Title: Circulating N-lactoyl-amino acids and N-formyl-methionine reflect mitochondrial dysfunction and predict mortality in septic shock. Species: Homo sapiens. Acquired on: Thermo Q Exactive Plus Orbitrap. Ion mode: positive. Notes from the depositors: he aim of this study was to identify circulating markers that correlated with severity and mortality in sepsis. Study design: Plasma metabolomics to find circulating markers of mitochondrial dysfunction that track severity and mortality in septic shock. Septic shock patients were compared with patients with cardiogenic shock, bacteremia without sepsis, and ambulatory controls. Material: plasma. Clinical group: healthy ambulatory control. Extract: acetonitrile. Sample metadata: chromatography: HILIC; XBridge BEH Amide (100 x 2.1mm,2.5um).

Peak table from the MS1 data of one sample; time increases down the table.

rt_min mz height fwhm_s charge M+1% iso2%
3.71 246.124 7.9e4 10 - - -
3.71 126.022 7.3e4 6 - - -
3.71 192.065 6.4e4 6 - - -
3.71 113.107 5.8e4 6 - - -
3.71 155.070 4.6e4 39 - - -
3.71 319.129 4.1e4 7 - - -
3.71 302.123 4.0e4 6 - - -
3.71 378.175 4.0e4 5 - - -
3.71 108.081 3.7e4 12 - - -
3.71 168.032 3.3e4 7 - - -
3.71 145.032 3.1e4 14 - - -
3.71 145.069 3.1e4 15 - - -
3.71 118.050 3.0e4 39 - - -
3.73 188.128 3.7e5 6 - - -
3.73 272.185 2.0e5 9 1 16 -
3.73 203.048 1.3e5 5 - - -
3.73 76.039 1.2e5 14 - - -
3.73 190.107 1.1e5 7 - - -
3.73 146.081 8.4e4 6 - - -
3.73 151.039 8.1e4 5 - - -
3.73 153.091 7.8e4 7 - - -
3.73 155.056 7.7e4 6 - - -
3.73 217.107 6.5e4 19 - - -
3.73 224.091 6.5e4 5 - - -
3.73 160.097 6.3e4 7 - - -
3.73 125.096 5.7e4 6 - - -
3.73 226.071 5.5e4 5 - - -
3.73 174.076 5.5e4 6 - - -
3.73 135.080 4.6e4 51 - - -
3.73 185.117 3.9e4 6 - - -
3.73 239.091 3.8e4 5 - - -
3.73 81.070 3.7e4 25 - - -
3.73 109.101 3.1e4 41 - - -
3.75 170.117 7.2e5 5 1 11 -
3.75 169.061 1.8e5 14 - - -
3.75 142.123 1.5e5 6 - - -
3.75 255.097 1.4e5 6 - - -
3.75 153.041 1.4e5 11 - - -
3.75 182.048 1.1e5 6 - - -
3.75 204.087 1.0e5 7 - - -
3.75 170.970 9.7e4 7 - - -
3.75 124.112 9.7e4 5 - - -
3.75 107.085 6.5e4 6 - - -
3.75 168.065 6.4e4 12 - - -
3.75 126.055 4.5e4 38 - - -
3.75 160.060 3.9e4 9 - - -
3.75 190.144 3.9e4 15 - - -
3.75 137.060 3.4e4 23 - - -
3.77 186.076 1.9e5 10 - - -
3.77 361.165 1.5e5 7 1 23 -
3.77 344.139 7.2e4 7 - - -
3.77 90.055 4.3e4 33 - - -
3.77 230.102 4.2e4 25 - - -
3.77 183.069 3.6e4 9 - - -
3.77 219.138 3.4e4 7 - - -
3.79 196.060 5.9e5 10 1 12 -
3.79 466.316 3.5e5 8 1 27 -
3.79 254.220 3.4e5 8 - - -
3.79 271.092 2.6e5 7 1 13 -
3.79 85.028 2.3e5 9 - - -
3.79 150.112 2.3e5 6 - - -
3.79 286.140 1.8e5 9 - - -
3.79 448.305 1.8e5 6 1 29 -
3.79 430.295 1.6e5 6 1 42 -
3.79 144.982 1.4e5 28 - - -
3.79 256.224 1.2e5 8 - - -
3.79 175.071 1.0e5 10 - - -
3.79 416.155 1.0e5 6 - - -
3.79 527.048 9.2e4 5 - - -
3.79 187.096 6.6e4 10 - - -
3.79 146.980 6.1e4 33 - - -
3.79 483.342 6.1e4 6 - - -
3.79 287.200 6.0e4 5 - - -
3.79 210.076 5.9e4 10 - - -
3.79 269.190 5.5e4 5 - - -
3.79 412.284 5.4e4 8 - - -
3.79 252.125 4.8e4 8 - - -
3.79 237.148 4.2e4 5 - - -
3.79 153.066 3.5e4 38 - - -
3.79 293.097 3.3e4 15 - - -
3.79 270.154 3.1e4 5 - - -
3.79 364.196 3.1e4 5 - - -
3.81 184.060 3.4e5 5 1 9 -
3.81 166.050 1.0e5 6 - - -
3.81 201.087 5.5e4 8 - - -
3.81 175.108 3.1e4 13 - - -
3.83 100.022 3.0e5 6 - - -
3.83 180.102 1.5e5 9 - - -
3.83 274.118 1.2e5 5 - - -
3.83 251.075 8.5e4 10 - - -
3.83 229.118 8.4e4 6 - - -
3.83 231.134 7.5e4 8 - - -
3.83 112.039 6.9e4 6 - - -
3.83 277.208 5.1e4 6 - - -
3.83 202.050 3.7e4 10 - - -
3.83 244.118 3.0e4 11 - - -
3.85 100.112 6.4e5 10 1 7 -
3.85 124.087 6.2e5 56 - - -
3.85 266.139 5.5e5 8 1 14 -
3.85 162.055 3.1e5 6 - - -
3.85 244.065 2.3e5 9 - - -
3.85 337.142 2.0e5 14 - - -
3.85 206.117 1.6e5 8 1 17 -
3.85 302.196 1.2e5 8 - - -
3.85 444.222 8.7e4 6 - - -
3.85 408.179 8.0e4 13 - - -
3.85 299.139 7.5e4 14 - - -
3.85 212.113 7.4e4 8 - - -
3.85 256.820 7.4e4 14 - - -
3.85 301.118 6.9e4 19 - - -
3.85 343.005 6.5e4 14 - - -
3.85 182.081 6.3e4 19 - - -
3.85 315.080 6.2e4 9 - - -
3.85 431.097 5.9e4 5 - - -
3.85 243.069 5.4e4 8 - - -
3.85 180.087 5.3e4 13 - - -
3.85 239.106 5.3e4 11 - - -
3.85 312.155 4.8e4 13 - - -
3.85 254.824 4.7e4 15 - - -
3.85 314.779 4.1e4 11 - - -
3.85 227.039 3.9e4 8 - - -
3.85 364.142 3.9e4 25 - - -
3.85 222.076 3.9e4 13 - - -
3.85 258.818 3.7e4 14 - - -
3.85 290.105 3.3e4 10 - - -
3.85 97.028 3.0e4 10 - - -
3.85 272.794 3.0e4 10 - - -
3.87 144.066 4.3e5 9 - - -
3.87 298.114 2.3e5 9 - - -
3.87 269.088 2.1e5 8 - - -
3.87 257.226 2.1e5 4 - - -
3.87 300.057 2.0e5 5 - - -
3.87 98.071 1.9e5 46 - - -
3.87 316.086 1.7e5 9 - - -
3.87 166.072 1.6e5 9 - - -
3.87 198.862 7.8e4 14 - - -
3.87 271.075 5.7e4 6 - - -
3.87 239.139 5.0e4 9 - - -
3.87 149.027 4.8e4 5 - - -
3.87 315.090 4.7e4 6 - - -
3.87 204.044 4.0e4 5 - - -
3.87 95.085 3.9e4 46 - - -
3.87 120.066 2.9e4 13 - - -
3.90 134.060 8.5e4 6 - - -
3.90 209.081 6.2e4 5 - - -
3.90 249.021 5.9e4 8 - - -
3.90 135.117 5.8e4 11 - - -
3.90 245.096 4.9e4 6 - - -
3.90 153.127 4.7e4 15 - - -
3.92 220.129 8.3e5 5 1 9 -
3.92 80.948 7.1e5 15 - - -
3.92 170.081 4.0e5 8 1 9 -
3.92 173.128 3.3e5 14 1 8 -
3.92 82.945 2.8e5 15 - - -
3.92 237.087 1.8e5 6 - - -
3.92 155.045 1.4e5 6 - - -
3.92 217.068 1.3e5 10 - - -
3.92 89.035 1.2e5 14 - - -
3.92 207.138 1.2e5 6 - - -
3.92 191.048 9.5e4 5 - - -
3.92 422.108 8.7e4 5 - - -
3.92 188.092 8.1e4 11 - - -
3.92 85.040 7.4e4 109 - - -
3.92 98.919 7.2e4 15 - - -
3.92 112.896 6.9e4 14 - - -
3.92 179.037 6.6e4 9 - - -
3.92 186.891 6.5e4 13 - - -
3.92 402.139 6.3e4 5 - - -
3.92 99.026 5.9e4 6 - - -
3.92 189.087 5.4e4 8 - - -
3.92 159.076 5.4e4 10 - - -
3.92 250.988 5.1e4 13 - - -
3.92 116.053 4.7e4 6 - - -
3.92 310.165 4.2e4 6 - - -
3.92 274.165 4.2e4 8 - - -
3.92 169.053 4.1e4 5 - - -
3.92 347.170 3.9e4 8 - - -
3.92 304.805 3.7e4 10 - - -
3.92 321.042 3.5e4 5 - - -
3.92 149.071 3.4e4 37 - - -
3.92 97.065 3.2e4 40 - - -
3.92 178.053 3.1e4 9 - - -
3.92 172.133 3.1e4 39 - - -
3.92 716.024 3.1e4 34 - - -
3.94 224.128 4.0e5 6 1 13 -
3.94 134.027 2.9e5 8 - - -
3.94 263.102 2.4e5 5 - - -
3.94 128.933 2.3e5 21 - - -
3.94 104.071 2.3e5 20 - - -
3.94 96.922 2.2e5 14 - - -
3.94 173.165 1.7e5 6 - - -
3.94 125.071 1.5e5 55 - - -
3.94 172.072 1.3e5 10 - - -
3.94 88.022 1.2e5 8 - - -
3.94 186.112 9.9e4 9 - - -
3.94 236.186 9.8e4 5 - - -
3.94 196.865 7.9e4 14 - - -
3.94 287.100 7.4e4 18 - - -
3.94 234.876 7.4e4 21 - - -
3.94 130.930 7.2e4 14 - - -
